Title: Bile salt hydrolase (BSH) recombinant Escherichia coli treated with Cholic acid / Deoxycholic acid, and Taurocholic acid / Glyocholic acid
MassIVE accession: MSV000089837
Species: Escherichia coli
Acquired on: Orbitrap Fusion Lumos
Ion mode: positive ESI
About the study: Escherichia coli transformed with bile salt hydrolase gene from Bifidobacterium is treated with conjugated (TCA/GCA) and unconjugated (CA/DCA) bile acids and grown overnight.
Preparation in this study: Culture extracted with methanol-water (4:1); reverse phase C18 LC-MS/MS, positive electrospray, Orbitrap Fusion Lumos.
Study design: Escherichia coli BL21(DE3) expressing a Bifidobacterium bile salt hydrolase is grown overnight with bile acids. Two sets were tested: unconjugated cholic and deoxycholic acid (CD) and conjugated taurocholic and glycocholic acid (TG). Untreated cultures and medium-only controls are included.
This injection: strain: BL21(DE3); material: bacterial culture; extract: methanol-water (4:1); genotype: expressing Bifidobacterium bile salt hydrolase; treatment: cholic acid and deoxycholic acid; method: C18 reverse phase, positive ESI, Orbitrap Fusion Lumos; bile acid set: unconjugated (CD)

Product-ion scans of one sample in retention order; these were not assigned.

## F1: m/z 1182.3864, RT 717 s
m/z;intensidade
208.0717;0.243
391.1617;0.322
466.1573;0.302
520.2040;0.401
636.1910;0.536
649.2471;0.308
667.2561;0.245
718.2679;0.481
736.2783;0.344
747.2238;0.550
765.2336;0.457
816.2449;0.279
834.2553;0.464
863.2109;0.761
929.3292;0.269
932.2328;0.834
950.2429;0.376
1045.3160;1.000

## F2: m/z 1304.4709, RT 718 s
m/z;intensidade
230.1135;0.096
329.1822;0.111
391.1612;0.100
409.1720;0.164
520.2039;0.142
538.2150;0.149
618.1827;0.093
636.1915;0.165
649.2466;0.251
667.2574;0.422
747.2234;0.088
765.2339;0.296
863.2110;0.452
878.3188;0.198
879.4100;0.099
976.2952;1.000
977.3866;0.277
1075.3641;0.582

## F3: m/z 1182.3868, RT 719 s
m/z;intensidade
111.0552;0.215
337.1145;0.242
409.1721;0.247
466.1573;0.315
520.2039;0.434
535.1787;0.246
636.1908;0.490
649.2470;0.401
667.2576;0.285
718.2672;0.492
736.2782;0.345
747.2241;0.417
765.2330;0.446
816.2458;0.387
834.2557;0.472
863.2109;0.718
932.2323;0.895
1045.3162;1.000

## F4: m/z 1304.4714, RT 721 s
m/z;intensidade
208.0719;0.083
230.1134;0.115
329.1821;0.180
409.1722;0.105
466.1573;0.106
520.2043;0.175
538.2153;0.131
636.1916;0.130
649.2465;0.270
667.2574;0.311
747.2242;0.109
765.2343;0.229
863.2117;0.504
878.3186;0.198
879.4116;0.087
976.2954;1.000
977.3870;0.323
1075.3634;0.671

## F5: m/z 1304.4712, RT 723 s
m/z;intensidade
208.0717;0.095
230.1136;0.148
329.1824;0.130
409.1723;0.116
466.1573;0.143
520.2048;0.170
564.1342;0.108
636.1917;0.152
649.2470;0.308
667.2576;0.274
747.2230;0.140
765.2341;0.097
863.2114;0.502
878.3184;0.127
959.3763;0.102
976.2955;1.000
977.3872;0.191
1075.3640;0.640

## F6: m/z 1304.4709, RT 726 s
m/z;intensidade
208.0717;0.107
230.1135;0.145
329.1822;0.129
409.1724;0.110
466.1568;0.160
520.2039;0.171
564.1342;0.155
636.1910;0.198
649.2462;0.359
667.2573;0.262
747.2234;0.198
765.2336;0.121
863.2108;0.464
878.3168;0.113
959.3763;0.131
976.2950;1.000
977.3869;0.198
1075.3629;0.743

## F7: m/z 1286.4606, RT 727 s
m/z;intensidade
148.0689;0.157
148.0741;0.232
148.0797;0.382
148.0853;0.227
148.0906;0.172
329.1819;0.180
391.1613;0.403
489.1382;0.170
520.2039;0.224
618.1807;0.309
649.2461;0.578
747.2229;0.348
762.3300;0.147
845.2000;0.474
860.3068;0.380
958.2842;1.000
959.3759;0.463
1057.3518;0.508

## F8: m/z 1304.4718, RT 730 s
m/z;intensidade
208.0718;0.133
230.1135;0.147
329.1821;0.166
397.1358;0.103
466.1575;0.184
520.2045;0.179
564.1345;0.144
636.1918;0.179
649.2466;0.393
667.2574;0.205
747.2233;0.168
765.2333;0.104
863.2109;0.498
878.3180;0.137
959.3766;0.160
976.2955;1.000
977.3870;0.212
1075.3635;0.667

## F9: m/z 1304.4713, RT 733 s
m/z;intensidade
230.1137;0.114
329.1820;0.128
397.1361;0.113
409.1723;0.145
466.1573;0.115
520.2039;0.145
564.1334;0.098
636.1923;0.184
649.2470;0.357
667.2567;0.173
747.2247;0.150
765.2333;0.119
863.2114;0.421
879.4097;0.103
959.3763;0.118
976.2955;1.000
977.3877;0.225
1075.3635;0.626

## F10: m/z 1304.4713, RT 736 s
m/z;intensidade
208.0716;0.130
230.1136;0.130
391.1612;0.102
409.1721;0.104
520.2045;0.118
538.2147;0.116
564.1344;0.120
636.1920;0.205
649.2465;0.338
667.2568;0.227
747.2232;0.158
762.3325;0.101
765.2344;0.121
863.2103;0.395
878.3175;0.155
976.2951;1.000
977.3864;0.207
1075.3628;0.773

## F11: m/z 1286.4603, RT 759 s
m/z;intensidade
148.0681;0.178
148.0736;0.201
148.0788;0.313
148.0844;0.256
148.0898;0.163
148.0950;0.142
230.1135;0.188
466.1577;0.226
520.2056;0.162
564.1349;0.189
618.1802;0.126
649.2470;0.410
762.3284;0.162
845.2004;0.293
860.3059;0.211
958.2840;1.000
959.3732;0.162
1057.3533;0.625

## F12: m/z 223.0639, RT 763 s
m/z;intensidade
73.0467;0.243
91.0572;0.518
112.9666;0.417
123.0802;0.315
130.9772;0.406
140.9617;0.267
148.0625;0.453
148.0679;0.443
148.0731;0.516
148.0785;0.803
148.0843;0.743
148.0891;0.434
148.0949;0.388
148.1001;0.283
158.9720;0.446
209.0115;0.570
214.9858;0.445
223.0635;1.000

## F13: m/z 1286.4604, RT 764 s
m/z;intensidade
208.0715;0.140
230.1133;0.139
309.1184;0.103
329.1823;0.208
466.1578;0.250
520.2029;0.122
564.1336;0.280
618.1800;0.121
649.2466;0.379
747.2234;0.149
762.3327;0.167
825.7420;0.088
845.1998;0.427
860.3083;0.125
958.2839;1.000
959.3745;0.160
1057.3531;0.646
1090.3477;0.114

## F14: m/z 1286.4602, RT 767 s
m/z;intensidade
230.1137;0.123
329.1822;0.228
397.1345;0.089
417.8548;0.086
435.0924;0.102
520.2038;0.148
564.1339;0.101
597.2292;0.101
618.1786;0.112
649.2460;0.304
659.8882;0.087
747.2228;0.164
810.6659;0.088
845.1995;0.429
930.2919;0.113
958.2839;1.000
959.3740;0.125
1057.3507;0.460

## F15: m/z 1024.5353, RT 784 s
m/z;intensidade
148.0652;0.135
148.0708;0.152
148.0762;0.209
148.0824;0.258
148.0879;0.185
148.0937;0.127
245.1131;0.166
295.1652;0.539
314.1860;0.171
342.1818;0.117
392.2180;0.474
455.2650;0.109
511.2917;0.157
539.2863;0.602
583.3245;0.417
638.4373;0.107
652.3701;1.000
780.4290;0.213

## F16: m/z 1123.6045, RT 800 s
m/z;intensidade
295.1653;0.578
314.1867;0.206
342.1815;0.168
344.1815;0.210
392.2183;0.506
454.2301;0.101
455.2648;0.133
472.2413;0.201
486.2719;0.118
511.2912;0.246
539.2866;0.861
583.3241;0.759
624.3735;0.079
652.3703;1.000
669.3943;0.093
739.8241;0.075
780.4293;0.193
942.2268;0.070

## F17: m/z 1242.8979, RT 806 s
m/z;intensidade
213.1638;0.046
319.2423;0.031
337.2527;0.052
355.2632;1.000
373.2739;0.742
391.2845;0.056
426.3216;0.500
781.5610;0.031
799.5721;0.157
817.5826;0.965

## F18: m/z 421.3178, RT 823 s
m/z;intensidade
376.2597;0.115
377.2630;1.000

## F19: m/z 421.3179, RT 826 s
m/z;intensidade
376.2597;0.123
377.2630;1.000

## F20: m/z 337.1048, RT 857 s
m/z;intensidade
62.9867;0.020
78.0340;0.020
80.9523;0.022
82.0336;0.024
84.9239;0.020
90.9502;0.025
120.1373;0.020
123.0802;0.035
140.9214;0.023
199.9720;0.022
271.7002;0.026
311.9132;0.024
337.1043;1.000

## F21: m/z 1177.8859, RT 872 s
m/z;intensidade
215.1793;0.031
339.2682;0.095
357.2788;1.000
375.2895;0.153
767.5818;0.065
785.5925;0.222

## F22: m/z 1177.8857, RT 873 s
m/z;intensidade
215.1794;0.036
339.2684;0.089
340.2719;0.079
357.2789;1.000
358.2823;0.864
359.2855;0.222
375.2896;0.143
376.2929;0.126
377.2963;0.031
768.5859;0.058
769.5889;0.057
785.5930;0.067
786.5963;0.212
787.5995;0.209

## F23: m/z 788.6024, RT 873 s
m/z;intensidade
107.0854;0.033
135.1167;0.039
147.1169;0.031
161.1325;0.034
215.1792;0.034
322.2609;0.038
339.2682;0.062
340.2715;0.097
341.2749;0.084
342.2781;0.033
357.2788;0.504
358.2822;1.000
359.2854;0.792
360.2884;0.309
375.2892;0.035
376.2930;0.070
377.2958;0.067
788.6012;0.037

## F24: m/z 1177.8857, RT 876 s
m/z;intensidade
321.2574;0.032
339.2685;0.088
357.2789;1.000
375.2896;0.172
767.5820;0.069
785.5928;0.218

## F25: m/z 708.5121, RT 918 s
m/z;intensidade
148.0630;0.087
148.0677;0.128
148.0726;0.137
148.0777;0.241
148.0830;0.240
148.0880;0.168
148.0928;0.140
148.0978;0.130
327.0800;0.302
383.1422;0.148
439.2055;0.092
495.2430;0.092
495.2687;0.423
551.3320;0.257
607.3948;0.363
650.4805;0.072
663.4573;1.000
708.5157;0.091

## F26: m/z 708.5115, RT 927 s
m/z;intensidade
120.8489;0.093
178.0369;0.091
271.8495;0.091
327.0791;0.239
348.0855;0.104
383.1422;0.227
439.2054;0.185
495.2686;0.603
551.3312;0.578
607.3951;0.374
663.4570;1.000

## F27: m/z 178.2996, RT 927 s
m/z;intensidade
77.8769;0.152
81.9831;0.134
82.0094;0.121
103.9818;0.148
121.0886;0.148
134.0963;1.000
140.1250;0.139
149.1199;0.594
163.1354;0.200

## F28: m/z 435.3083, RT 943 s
m/z;intensidade
153.9366;0.047
227.8814;0.043
246.7637;0.040
257.0479;0.049
277.3105;0.044
351.2505;0.076
435.3083;1.000

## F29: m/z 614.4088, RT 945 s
m/z;intensidade
78.0963;0.048
99.9080;0.043
148.0440;0.057
148.0649;0.081
148.0704;0.120
148.0759;0.146
148.0817;0.212
148.0873;0.119
148.0928;0.129
148.0980;0.063
148.1137;0.050
326.1058;0.046
358.3832;0.054
522.8071;0.047
574.3423;0.056
609.3306;0.049
614.4089;1.000

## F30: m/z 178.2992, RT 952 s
m/z;intensidade
87.8751;0.119
121.0886;0.225
134.0963;1.000
148.0524;0.130
148.0779;0.566
148.1036;0.158
149.1198;0.354
163.1355;0.169

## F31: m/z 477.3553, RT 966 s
m/z;intensidade
70.1007;0.033
88.0890;0.035
113.8955;0.037
148.0609;0.048
148.0660;0.068
148.0713;0.082
148.0763;0.110
148.0819;0.152
148.0871;0.105
148.0923;0.093
148.0974;0.066
148.1024;0.035
154.0938;0.041
310.3832;0.040
314.2979;0.034
425.0057;0.041
473.9604;0.034
477.3550;1.000

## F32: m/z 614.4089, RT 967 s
m/z;intensidade
102.0307;0.049
103.9352;0.043
113.1408;0.051
140.1539;0.046
148.0654;0.093
148.0707;0.106
148.0760;0.165
148.0816;0.226
148.0870;0.142
148.0923;0.146
148.0972;0.082
275.3351;0.044
326.1061;0.049
518.1058;0.056
614.4088;1.000

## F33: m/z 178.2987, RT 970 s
m/z;intensidade
121.0886;0.184
134.0964;1.000
138.0564;0.165
149.1199;0.543
161.1159;0.170
163.1355;0.247

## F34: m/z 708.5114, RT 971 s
m/z;intensidade
148.0629;0.070
148.0680;0.111
148.0733;0.123
148.0788;0.193
148.0845;0.165
148.0898;0.116
148.0950;0.120
292.1093;0.054
327.0802;0.144
371.9896;0.059
383.1429;0.084
426.6971;0.052
439.2058;0.077
495.2686;0.274
551.3311;0.225
607.3948;0.218
663.4570;1.000
708.5146;0.092

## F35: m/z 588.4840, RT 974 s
m/z;intensidade
119.9755;0.259
141.9417;0.263
143.0495;0.289
282.9284;0.316
283.9992;0.325
303.3422;0.337
308.2899;0.271
329.2684;0.440
380.1890;0.299
391.2069;0.351
422.2638;0.303
458.3853;0.338
503.9991;0.330
588.4853;1.000

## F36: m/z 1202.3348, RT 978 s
m/z;intensidade
170.9729;0.309
221.2672;0.350
239.0952;0.608
258.9316;0.343
268.9779;0.335
299.0624;1.000
355.0699;0.641
356.0714;0.341
359.0292;0.420
395.1795;0.372
428.9812;0.356
429.0888;0.733
434.2598;0.369
476.5550;0.334
515.1799;0.343
597.1442;0.442
604.5291;0.473
703.9664;0.445

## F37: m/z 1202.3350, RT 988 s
m/z;intensidade
140.0199;0.350
148.1632;0.406
167.0555;0.827
174.1119;0.466
187.9382;0.470
190.1106;0.419
299.0619;1.000
300.0591;0.638
320.9005;0.584
366.7129;0.499
447.7126;0.571
578.7744;0.610
583.7236;0.556
1176.4795;0.590

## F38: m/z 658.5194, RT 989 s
m/z;intensidade
144.1101;0.209
155.9216;0.196
165.0910;1.000
221.1538;0.907
261.1447;0.200
281.1902;0.380
293.8716;0.202
337.2527;0.656
377.2843;0.401
392.3084;0.698
445.9050;0.175
489.8729;0.209
597.0284;0.250

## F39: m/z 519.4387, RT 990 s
m/z;intensidade
102.1077;0.061
148.0531;0.073
148.0791;0.308
519.4385;1.000

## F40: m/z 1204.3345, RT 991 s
m/z;intensidade
111.9769;0.225
125.9064;0.284
148.9459;0.353
163.1146;0.377
171.0842;0.361
220.8631;0.396
239.0952;0.952
277.0776;0.382
299.0616;0.622
355.0701;0.897
358.9478;0.445
359.0284;0.467
429.0885;1.000
441.3742;0.408
621.5909;0.496
703.3292;0.471
1067.9971;0.540

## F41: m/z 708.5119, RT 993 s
m/z;intensidade
89.0499;0.123
127.8382;0.168
167.0647;0.137
256.0704;0.148
275.1472;0.150
327.0797;0.507
383.1426;0.282
420.7259;0.150
427.1506;0.145
439.2054;0.143
453.2244;0.133
495.2688;0.828
551.3316;0.675
559.6373;0.168
607.3937;0.592
663.4570;1.000

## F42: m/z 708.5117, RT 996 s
m/z;intensidade
178.8259;0.114
326.4068;0.117
327.0797;0.556
373.1442;0.113
383.1423;0.306
439.2061;0.371
495.2688;0.962
522.4877;0.128
551.3315;0.621
592.7155;0.129
595.4991;0.138
607.3952;0.513
618.6823;0.122
663.4569;1.000
669.5256;0.126
708.5118;0.175

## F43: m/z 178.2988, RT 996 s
m/z;intensidade
105.9544;0.105
121.0885;0.140
134.0963;1.000
149.1197;0.345
163.1355;0.141

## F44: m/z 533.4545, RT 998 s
m/z;intensidade
109.9421;0.046
148.0329;0.054
148.0690;0.165
148.0801;0.235
200.2021;0.050
276.0604;0.054
367.1030;0.060
530.8223;0.055
533.4541;1.000

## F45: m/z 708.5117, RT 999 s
m/z;intensidade
327.0799;0.444
383.1429;0.218
439.2057;0.130
495.2689;0.530
551.3318;0.386
607.3949;0.348
663.4572;1.000
708.5153;0.097

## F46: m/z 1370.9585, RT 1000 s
m/z;intensidade
150.0789;0.036
285.9709;0.041
327.0783;0.188
383.1413;0.125
439.2034;0.110
445.0269;0.044
495.2661;0.413
551.3286;0.400
607.3916;0.347
633.1156;0.051
640.9069;0.050
654.5686;0.045
663.4537;1.000
708.5119;0.538
770.3196;0.051
866.8870;0.047
1081.7117;0.050
1144.2557;0.053

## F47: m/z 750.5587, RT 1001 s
m/z;intensidade
86.0571;0.038
88.1120;1.000
109.8477;0.050
186.7861;0.071
283.0108;0.070
301.3505;0.079
310.3288;0.084
333.0792;0.079
446.9315;0.085
472.4507;0.079
518.5984;0.091

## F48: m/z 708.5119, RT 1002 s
m/z;intensidade
327.0798;0.272
383.1429;0.156
439.2057;0.161
495.2686;0.869
551.3316;0.600
607.3945;0.448
663.4571;1.000
708.5154;0.114

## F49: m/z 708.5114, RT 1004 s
m/z;intensidade
252.0499;0.039
327.0786;0.148
328.0819;0.247
329.0842;0.124
383.1415;0.091
384.1445;0.158
385.1481;0.129
440.2072;0.083
441.2088;0.068
495.2670;0.106
496.2697;0.423
497.2728;0.496
552.3325;0.241
553.3358;0.367
608.3956;0.088
609.3981;0.382
664.4567;0.109
665.4602;1.000

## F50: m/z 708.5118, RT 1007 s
m/z;intensidade
327.0798;0.384
383.1429;0.219
439.2058;0.193
495.2686;0.901
551.3317;0.603
607.3944;0.457
663.4571;1.000
708.5153;0.106

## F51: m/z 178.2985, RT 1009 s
m/z;intensidade
51.0613;0.125
55.0368;0.146
59.0541;0.129
121.0885;0.177
134.0963;1.000
148.0574;0.175
148.0623;0.244
148.0675;0.364
148.0729;0.358
148.0784;0.569
148.0841;0.554
148.0896;0.404
148.0948;0.320
148.1000;0.160
149.1198;0.436
150.9528;0.141
163.1356;0.177
163.1736;0.148

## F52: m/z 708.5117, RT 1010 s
m/z;intensidade
178.8823;0.047
213.1391;0.050
214.7701;0.053
253.0747;0.055
327.0799;0.504
383.1431;0.272
439.2059;0.194
453.5319;0.055
458.7779;0.064
495.2689;0.748
551.3320;0.521
607.3947;0.392
663.4573;1.000

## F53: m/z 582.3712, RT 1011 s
m/z;intensidade
148.0647;0.039
148.0699;0.043
148.0751;0.057
148.0807;0.085
148.0862;0.069
148.0916;0.052
148.0967;0.044
327.0779;0.113
397.1564;0.035
467.2346;0.140
537.3130;1.000
537.3438;0.048
582.3707;0.065

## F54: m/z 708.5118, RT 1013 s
m/z;intensidade
102.9449;0.035
177.1591;0.036
228.1044;0.034
241.8443;0.033
247.0881;0.036
327.0798;0.367
380.3343;0.034
383.1431;0.168
400.3045;0.035
439.2059;0.091
495.2686;0.407
551.3315;0.303
560.2728;0.035
581.2452;0.042
607.3947;0.397
663.4573;1.000
667.1046;0.036
708.5151;0.160

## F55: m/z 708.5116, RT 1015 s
m/z;intensidade
92.9192;0.034
126.1163;0.036
144.8673;0.035
151.0528;0.033
168.8358;0.034
215.0714;0.034
262.1488;0.036
327.0798;0.285
383.1427;0.167
439.2044;0.081
495.2685;0.357
551.3316;0.224
601.0437;0.043
607.3940;0.323
616.9391;0.037
663.4572;1.000
682.8458;0.038
708.5141;0.128

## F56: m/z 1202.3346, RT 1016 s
m/z;intensidade
130.0920;0.504
151.0155;0.541
155.9717;0.487
163.9513;0.474
183.2368;0.526
185.1485;0.509
239.0951;0.838
267.7848;0.542
281.0584;0.629
295.2792;0.589
295.9105;0.596
299.0616;0.911
355.0703;0.868
359.0292;0.917
373.8755;0.572
429.0892;1.000
937.9135;0.676
1177.9669;0.667

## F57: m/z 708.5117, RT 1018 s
m/z;intensidade
199.1819;0.075
200.9047;0.084
327.0794;0.172
351.2524;0.068
383.1429;0.124
420.3586;0.079
439.2045;0.099
493.1499;0.082
495.2686;0.586
551.3314;0.456
590.2265;0.070
607.3941;0.474
663.4570;1.000
708.5132;0.156

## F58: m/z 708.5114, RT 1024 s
m/z;intensidade
112.9849;0.041
128.9188;0.044
136.0782;0.039
136.8797;0.037
277.9412;0.037
280.7410;0.037
314.3239;0.043
327.0787;0.096
327.9335;0.050
328.2406;0.040
382.8020;0.039
383.1420;0.041
495.2689;0.203
551.3312;0.224
560.7879;0.046
607.3949;0.326
663.4570;1.000
708.5144;0.082

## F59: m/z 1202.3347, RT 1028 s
m/z;intensidade
148.0643;0.390
148.0698;0.522
148.0745;0.577
148.0796;1.000
148.0848;0.833
148.0897;0.584
148.0944;0.404
148.0995;0.366
299.0619;0.419
355.0706;0.469
359.0289;0.541
429.0889;0.435
447.0778;0.332
644.2029;0.339
700.9277;0.290
800.0549;0.312
892.4664;0.300
1104.8535;0.305

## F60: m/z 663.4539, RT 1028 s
m/z;intensidade
87.9031;0.061
105.0771;0.073
186.9894;0.058
261.2985;0.064
324.8846;0.065
327.0779;0.847
352.4188;0.070
383.1407;0.223
439.2036;0.310
452.8066;0.071
495.2660;1.000
544.8164;0.076
551.3282;0.379
577.3912;0.070
607.3909;0.700
663.4533;0.701
